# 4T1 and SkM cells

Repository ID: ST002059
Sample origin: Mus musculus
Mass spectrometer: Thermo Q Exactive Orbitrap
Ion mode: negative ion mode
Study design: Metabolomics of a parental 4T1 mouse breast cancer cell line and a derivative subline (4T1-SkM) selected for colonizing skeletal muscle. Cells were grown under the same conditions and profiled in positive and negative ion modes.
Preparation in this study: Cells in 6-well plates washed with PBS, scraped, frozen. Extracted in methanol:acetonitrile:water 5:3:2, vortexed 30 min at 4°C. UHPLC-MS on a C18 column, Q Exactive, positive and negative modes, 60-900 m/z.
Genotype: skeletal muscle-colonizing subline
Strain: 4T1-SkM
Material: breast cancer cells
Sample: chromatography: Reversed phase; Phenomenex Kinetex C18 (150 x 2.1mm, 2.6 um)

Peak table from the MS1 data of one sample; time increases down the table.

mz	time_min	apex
104.024	2.24	4.4e4
91.029	2.24	4.2e4
99.019	2.24	3.5e4
117.019	2.24	3.5e4
147.030	2.24	3.5e4
120.019	2.24	3.1e4
134.035	2.24	2.7e4
118.003	2.24	2.1e4
110.035	2.24	2.0e4
141.019	2.24	1.9e4
95.024	2.24	1.9e4
65.013	2.24	1.9e4
69.008	2.24	1.9e4
107.024	2.24	1.8e4
89.013	2.24	1.7e4
159.030	2.24	1.6e4
124.014	2.24	1.5e4
143.035	2.24	1.5e4
132.019	2.24	1.5e4
133.014	2.24	1.4e4
149.046	2.24	1.4e4
97.039	2.24	1.4e4
145.014	2.24	1.4e4
68.013	2.24	1.3e4
82.028	2.24	1.3e4
156.031	2.24	1.3e4
170.046	2.24	1.3e4
198.078	2.24	1.2e4
515.451	2.24	1.1e4
105.044	2.24	1.1e4
82.040	2.24	1.0e4
144.056	2.24	1.0e4
135.030	2.24	1.0e4
144.019	2.24	9.9e3
130.027	2.24	8.9e3
146.046	2.24	8.8e3
173.046	2.24	8.6e3
168.031	2.24	8.1e3
368.218	2.24	8.1e3
169.051	2.24	8.1e3
188.057	2.24	7.3e3
123.030	2.24	7.3e3
96.008	2.24	7.2e3
160.062	2.24	7.2e3
174.041	2.24	6.3e3
150.030	2.24	5.8e3
123.019	2.24	5.4e3
205.072	2.24	5.3e3
135.066	2.24	4.8e3
187.062	2.24	4.8e3
163.025	2.24	4.3e3
84.008	2.24	4.2e3
181.051	2.24	4.1e3
178.061	2.24	4.1e3
200.057	2.24	4.1e3
164.046	2.24	3.9e3
223.073	2.24	3.9e3
125.034	2.24	3.7e3
154.027	2.24	3.5e3
129.032	2.24	3.3e3
162.078	2.24	3.0e3
145.051	2.25	5.2e4
133.051	2.25	4.5e4
130.040	2.25	3.8e4
109.039	2.25	3.5e4
118.040	2.25	3.1e4
120.055	2.25	3.1e4
121.051	2.25	2.4e4
124.050	2.25	2.4e4
159.067	2.25	1.9e4
147.067	2.25	1.9e4
186.078	2.25	1.5e4
136.050	2.25	1.5e4
172.062	2.25	1.5e4
163.062	2.25	1.4e4
148.051	2.25	1.2e4
173.082	2.25	8.3e3
125.899	2.25	8.0e3
161.082	2.25	7.3e3
175.062	2.25	6.8e3
134.071	2.25	6.5e3
225.089	2.25	6.3e3
174.078	2.25	5.1e3
210.078	2.25	5.0e3
156.056	2.25	4.9e3
183.067	2.25	4.1e3
180.923	2.25	3.8e3
226.801	2.25	3.4e3
327.273	2.25	3.2e3
546.266	2.25	3.0e3
344.978	2.25	3.0e3
389.520	2.25	2.8e3
375.495	2.25	2.3e3
156.066	2.25	1.9e3
341.174	2.26	8.1e4
126.904	2.26	3.1e4
202.073	2.26	4.4e3
227.105	2.26	4.0e3
227.793	2.26	3.7e3
223.118	2.26	3.1e3
378.277	2.26	2.0e3
407.265	2.27	7.2e4
425.185	2.27	6.7e4
403.289	2.27	5.8e4
470.261	2.27	3.2e4
405.304	2.27	3.0e4
118.931	2.27	2.6e4
451.292	2.27	1.9e4
467.233	2.27	1.7e4
379.243	2.27	9.4e3
450.296	2.27	7.6e3
362.281	2.27	5.9e3
401.141	2.27	5.2e3
795.518	2.27	3.8e3
383.258	2.27	3.6e3
614.358	2.27	3.5e3
308.198	2.27	3.3e3
325.257	2.27	2.8e3
173.117	2.27	2.3e3
529.302	2.27	2.1e3
311.202	2.28	3.0e4
397.254	2.28	6.5e3
439.183	2.28	5.7e3
285.244	2.28	3.9e3
99.924	2.28	9.9e3
348.265	2.28	5.2e3
442.264	2.28	3.4e3
166.993	2.28	2.2e3
250.145	2.29	6.2e4
246.122	2.29	7.2e3
401.272	2.29	3.3e3
678.553	2.29	2.4e3
145.086	2.29	2.3e3
108.019	2.30	1.4e4
117.019	2.30	7.8e3
132.019	2.30	5.0e3
521.219	2.30	4.2e3
447.236	2.30	4.1e3
329.272	2.30	2.1e3
137.939	2.31	4.9e4
469.284	2.31	2.7e4
525.201	2.31	2.2e4
381.260	2.31	1.0e4
779.517	2.31	9.3e3
374.282	2.31	7.5e3
315.254	2.31	7.4e3
677.449	2.31	6.3e3
466.309	2.31	5.7e3
368.193	2.31	4.4e3
821.535	2.31	4.4e3
381.241	2.31	4.1e3
230.986	2.31	3.0e3
657.335	2.31	2.9e3
136.963	2.31	2.8e3
158.081	2.31	2.8e3
446.242	2.32	1.6e4
545.264	2.32	9.7e3
283.228	2.32	5.2e3
212.094	2.32	4.2e3
535.274	2.32	3.3e3
139.014	2.32	3.0e3
148.905	2.32	2.6e3
389.101	2.32	2.4e3
159.102	2.32	2.3e3
337.143	2.33	4.4e4
529.466	2.33	3.8e4
299.259	2.33	2.0e4
339.140	2.33	1.7e4
169.958	2.33	3.4e3
297.244	2.34	4.5e4
745.502	2.34	4.0e3
162.019	2.34	2.3e3
112.954	2.34	1.9e3
392.308	2.35	4.1e4
452.294	2.35	6.2e3
379.297	2.35	6.1e3
185.118	2.35	3.5e3
788.523	2.35	3.4e3
461.292	2.36	1.6e4
404.329	2.36	1.4e4
99.924	2.36	9.4e3
393.286	2.36	7.5e3
545.209	2.36	4.8e3
282.252	2.36	3.2e3
528.255	2.36	3.1e3
225.186	2.37	2.2e4
269.213	2.37	1.3e4
94.040	2.37	3.8e3
108.055	2.37	3.2e3
90.008	2.37	3.0e4
219.175	2.37	1.6e4
65.013	2.37	1.0e4
89.013	2.37	8.1e3
146.035	2.37	6.8e3
689.581	2.37	4.5e3
196.062	2.37	4.1e3
145.051	2.38	4.6e4
133.051	2.38	4.4e4
92.024	2.38	4.1e4
378.293	2.38	3.7e4
